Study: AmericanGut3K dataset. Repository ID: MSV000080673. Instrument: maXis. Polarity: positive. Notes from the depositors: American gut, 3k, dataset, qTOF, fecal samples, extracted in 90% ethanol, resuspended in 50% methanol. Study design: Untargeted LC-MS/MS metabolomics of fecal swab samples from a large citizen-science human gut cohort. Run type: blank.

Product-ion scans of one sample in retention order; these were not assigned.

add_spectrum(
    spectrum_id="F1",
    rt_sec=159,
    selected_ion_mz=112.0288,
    mz=[75.010,75.046,84.015,90.015,93.021,99.021,102.025,103.024,106.029,112.028],
    intensity=[5.2,4.6,28.1,15.0,100.0,45.0,4.2,6.3,5.8,78.3]
)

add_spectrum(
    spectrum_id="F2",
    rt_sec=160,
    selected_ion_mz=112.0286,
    mz=[75.012,84.016,90.016,93.021,99.021,106.029,112.028],
    intensity=[6.2,22.4,15.8,100.0,51.5,5.2,99.6]
)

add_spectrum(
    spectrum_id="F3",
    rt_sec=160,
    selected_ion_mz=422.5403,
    mz=[112.990,131.001,149.012,245.937,247.937,248.913,268.923,311.948,317.991,318.746,353.952,377.019,377.434,386.020,386.448,393.974,413.974,415.977],
    intensity=[15.6,64.7,100.0,14.9,13.2,12.5,11.9,10.8,11.5,10.8,20.3,59.0,11.5,35.3,12.2,11.2,14.9,13.6]
)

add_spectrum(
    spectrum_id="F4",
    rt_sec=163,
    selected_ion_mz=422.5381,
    mz=[100.992,112.985,119.005,131.000,149.010,177.093,186.967,223.048,245.938,247.931,317.946,373.971,377.020,377.233,385.356,386.021,393.968,416.009],
    intensity=[8.9,8.2,8.2,52.3,48.0,8.4,9.6,12.7,10.1,17.7,8.2,9.4,100.0,8.9,9.4,13.0,14.4,8.2]
)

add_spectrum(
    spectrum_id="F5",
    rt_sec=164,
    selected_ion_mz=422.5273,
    mz=[112.993,131.002,132.012,140.035,149.009,167.023,215.013,223.050,224.918,247.935,299.980,318.953,318.993,351.963,374.986,377.013,386.031,393.967],
    intensity=[23.1,65.0,20.2,11.6,44.0,67.1,16.6,15.9,14.8,16.2,12.3,18.8,12.3,16.6,17.3,100.0,15.9,28.9]
)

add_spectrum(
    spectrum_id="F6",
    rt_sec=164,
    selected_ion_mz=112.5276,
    mz=[75.010,81.011,82.981,84.015,90.016,93.021,99.020,102.026,103.023,106.033],
    intensity=[9.1,4.5,4.9,10.7,16.2,100.0,41.3,7.3,5.7,6.1]
)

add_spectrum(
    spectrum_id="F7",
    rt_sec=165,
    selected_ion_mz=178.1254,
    mz=[99.005,119.046,121.067,127.980,131.003,142.968,153.980,167.025,178.123],
    intensity=[7.9,13.3,4.3,4.3,14.0,4.3,8.7,14.5,100.0]
)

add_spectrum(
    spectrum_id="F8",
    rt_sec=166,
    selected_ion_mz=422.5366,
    mz=[131.000,133.013,134.999,149.011,167.021,169.017,212.921,248.918,267.941,274.930,287.685,289.936,331.952,354.940,372.284,376.737,377.015,386.020],
    intensity=[64.4,12.6,10.7,100.0,22.0,13.6,15.9,10.7,15.5,11.7,11.0,18.1,17.8,17.8,11.7,18.4,88.3,21.4]
)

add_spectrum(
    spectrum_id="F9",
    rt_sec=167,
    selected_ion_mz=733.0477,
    mz=[115.035,131.001,149.010,300.727,309.001,309.923,327.945,359.763,376.456,376.741,377.013,386.027,395.965,420.881,581.905,622.027,644.010,645.018],
    intensity=[14.4,17.0,14.2,9.2,7.3,8.8,8.2,7.5,7.5,7.9,13.3,9.2,14.4,8.2,9.4,27.7,100.0,26.0]
)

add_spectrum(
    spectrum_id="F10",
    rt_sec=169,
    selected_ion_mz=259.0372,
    mz=[109.105,131.004,137.009,149.013,150.020,166.977,167.020,168.980,184.990,186.964,186.993,190.033,202.969,202.997,223.048,224.033,225.027,237.104],
    intensity=[6.5,33.5,8.6,48.8,7.5,38.2,12.2,6.8,55.1,8.3,9.1,10.9,8.1,11.7,100.0,7.0,10.9,8.6]
)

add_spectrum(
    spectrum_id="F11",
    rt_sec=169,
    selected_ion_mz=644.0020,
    mz=[158.985,209.910,306.001,316.841,339.808,346.961,391.068,406.768,462.854,492.457,502.928,523.717,524.862,532.629,540.817,546.964,565.394,622.011],
    intensity=[81.1,62.2,100.0,48.6,70.3,73.0,70.3,73.0,62.2,54.1,64.9,48.6,70.3,70.3,83.8,62.2,75.7,67.6]
)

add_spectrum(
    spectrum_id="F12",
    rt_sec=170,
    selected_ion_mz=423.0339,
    mz=[74.977,98.974,112.989,131.000,149.012,151.006,167.024,243.139,247.874,281.240,311.961,376.682,376.776,376.881,377.016,386.027,397.028,417.959],
    intensity=[12.8,15.6,14.9,28.8,64.3,11.1,22.6,11.5,12.8,11.8,17.0,14.6,16.3,11.8,100.0,44.1,12.2,13.5]
)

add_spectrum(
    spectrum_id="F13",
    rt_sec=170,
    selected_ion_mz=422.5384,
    mz=[100.992,112.991,119.005,131.003,149.011,167.023,193.964,246.914,247.929,287.941,289.946,309.953,311.943,329.959,352.957,353.957,377.019,397.028],
    intensity=[13.3,17.2,12.1,52.7,66.8,35.5,17.2,18.8,22.7,14.1,18.0,15.2,16.0,13.7,15.6,14.8,100.0,13.3]
)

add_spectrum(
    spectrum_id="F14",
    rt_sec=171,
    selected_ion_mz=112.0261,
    mz=[75.011,84.015,90.017,93.021,99.021,103.023,106.028,112.029],
    intensity=[12.8,23.8,25.0,100.0,29.7,9.9,5.6,68.9]
)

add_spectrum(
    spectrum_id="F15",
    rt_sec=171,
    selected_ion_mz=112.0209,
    mz=[75.010,84.016,90.015,93.020,99.021,102.025],
    intensity=[16.7,28.5,4.5,100.0,35.4,10.7]
)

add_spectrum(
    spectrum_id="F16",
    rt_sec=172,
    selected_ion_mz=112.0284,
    mz=[75.011,84.016,90.016,93.021,99.021,102.028,103.027,106.027,112.029],
    intensity=[8.6,22.2,9.6,100.0,55.6,5.7,5.2,5.9,95.7]
)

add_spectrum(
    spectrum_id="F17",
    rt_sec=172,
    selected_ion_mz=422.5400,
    mz=[125.990,130.964,131.001,146.983,149.012,167.023,207.760,217.917,247.932,269.937,289.938,297.987,338.755,351.953,354.947,376.461,376.757,377.017],
    intensity=[13.7,13.7,100.0,16.7,75.5,42.5,24.0,13.7,20.2,32.6,19.3,15.9,17.2,15.5,19.7,22.3,14.2,91.8]
)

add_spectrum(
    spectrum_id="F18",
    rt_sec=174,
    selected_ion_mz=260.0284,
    mz=[97.102,104.987,131.001,149.010,165.983,166.932,166.977,167.023,168.975,184.989,186.969,186.985,203.001,203.958,204.998,213.076,223.048,224.056],
    intensity=[6.1,4.4,28.7,41.7,6.4,5.3,28.5,34.2,20.6,98.0,7.7,9.9,33.3,6.1,12.7,6.4,100.0,5.5]
)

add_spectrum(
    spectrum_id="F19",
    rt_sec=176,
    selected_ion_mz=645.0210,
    mz=[149.012,259.025,287.951,307.002,386.201,440.933,453.309,459.027,493.416,510.740,525.854,547.991,551.238],
    intensity=[100.0,53.5,65.1,46.5,41.9,60.5,62.8,39.6,74.4,58.1,53.5,51.2,53.5]
)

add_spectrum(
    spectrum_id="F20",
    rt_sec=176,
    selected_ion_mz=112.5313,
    mz=[75.010,84.016,90.016,93.021,99.020,102.025,106.027],
    intensity=[18.2,45.0,6.0,100.0,60.5,13.8,8.2]
)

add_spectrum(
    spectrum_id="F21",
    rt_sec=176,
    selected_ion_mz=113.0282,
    mz=[75.010,84.015,90.015,93.021,97.023,99.020,102.025,106.030],
    intensity=[8.0,14.8,11.4,100.0,7.8,46.1,12.6,6.6]
)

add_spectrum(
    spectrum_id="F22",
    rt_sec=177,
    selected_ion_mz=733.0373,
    mz=[115.034,195.984,264.221,281.984,377.006,397.037,420.019,454.509,540.013,579.145,602.026,620.085,620.727,622.027,624.047,644.015,644.943,645.020],
    intensity=[8.4,9.6,9.8,9.8,23.9,9.6,11.0,10.7,12.6,10.7,10.1,8.4,10.1,63.5,10.7,100.0,12.1,12.9]
)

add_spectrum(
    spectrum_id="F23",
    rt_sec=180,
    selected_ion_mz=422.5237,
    mz=[98.975,112.993,131.001,134.996,149.013,151.008,167.023,185.950,239.095,243.995,245.935,247.931,249.929,319.067,377.020,386.018,393.960,397.966],
    intensity=[17.4,28.4,64.0,16.9,100.0,14.8,74.2,16.5,16.9,18.2,20.3,25.9,16.9,17.8,89.8,24.6,19.5,19.1]
)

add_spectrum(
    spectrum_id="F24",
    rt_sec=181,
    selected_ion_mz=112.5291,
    mz=[75.010,84.017,90.017,93.021,94.020,97.022,99.021,102.026,103.114,106.028],
    intensity=[6.5,27.2,8.9,100.0,4.3,7.2,54.4,4.4,4.7,4.3]
)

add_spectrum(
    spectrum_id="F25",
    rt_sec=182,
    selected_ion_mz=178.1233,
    mz=[86.973,91.051,119.045,119.093,138.962,149.012,155.978,163.992,167.026,178.125],
    intensity=[6.9,11.9,6.9,5.0,9.0,23.1,7.7,6.6,4.2,100.0]
)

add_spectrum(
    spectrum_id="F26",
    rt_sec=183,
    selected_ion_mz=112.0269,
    mz=[75.010,84.016,90.016,93.021,97.025,99.021,102.024,103.022,106.028,112.028],
    intensity=[12.5,26.8,15.2,76.7,3.7,59.3,4.1,7.3,4.7,100.0]
)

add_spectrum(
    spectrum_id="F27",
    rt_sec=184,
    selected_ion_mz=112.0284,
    mz=[75.011,84.016,90.015,93.021,99.021,106.029,112.029],
    intensity=[10.2,29.0,11.2,100.0,45.6,10.2,91.4]
)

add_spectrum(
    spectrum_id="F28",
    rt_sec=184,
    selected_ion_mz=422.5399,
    mz=[98.974,112.990,131.002,149.012,167.026,200.007,200.075,245.941,267.934,287.948,309.953,348.728,349.950,350.191,377.019,386.021,393.969,396.947],
    intensity=[12.2,17.1,60.4,36.2,24.5,9.0,8.6,11.7,10.8,10.0,9.0,10.3,11.7,9.3,100.0,12.7,8.8,11.2]
)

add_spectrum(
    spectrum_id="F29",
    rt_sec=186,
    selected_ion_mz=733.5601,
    mz=[115.030,131.002,157.003,167.020,223.048,226.982,283.844,287.946,326.835,377.015,423.039,475.480,622.031,623.045,623.926,643.951,644.012,645.022],
    intensity=[6.7,12.9,6.5,17.1,9.5,8.3,8.1,9.2,6.7,17.6,7.9,6.7,40.0,8.5,6.7,9.0,100.0,8.8]
)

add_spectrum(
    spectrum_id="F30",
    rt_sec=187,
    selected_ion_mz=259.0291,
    mz=[131.001,132.005,149.013,166.980,167.023,167.986,179.102,184.990,185.037,185.056,186.987,202.998,204.996,205.032,223.050,224.055,225.781,230.247],
    intensity=[97.9,8.2,41.3,27.0,62.8,7.2,8.2,64.5,8.5,11.6,17.1,47.4,16.7,10.2,100.0,13.3,8.2,8.2]
)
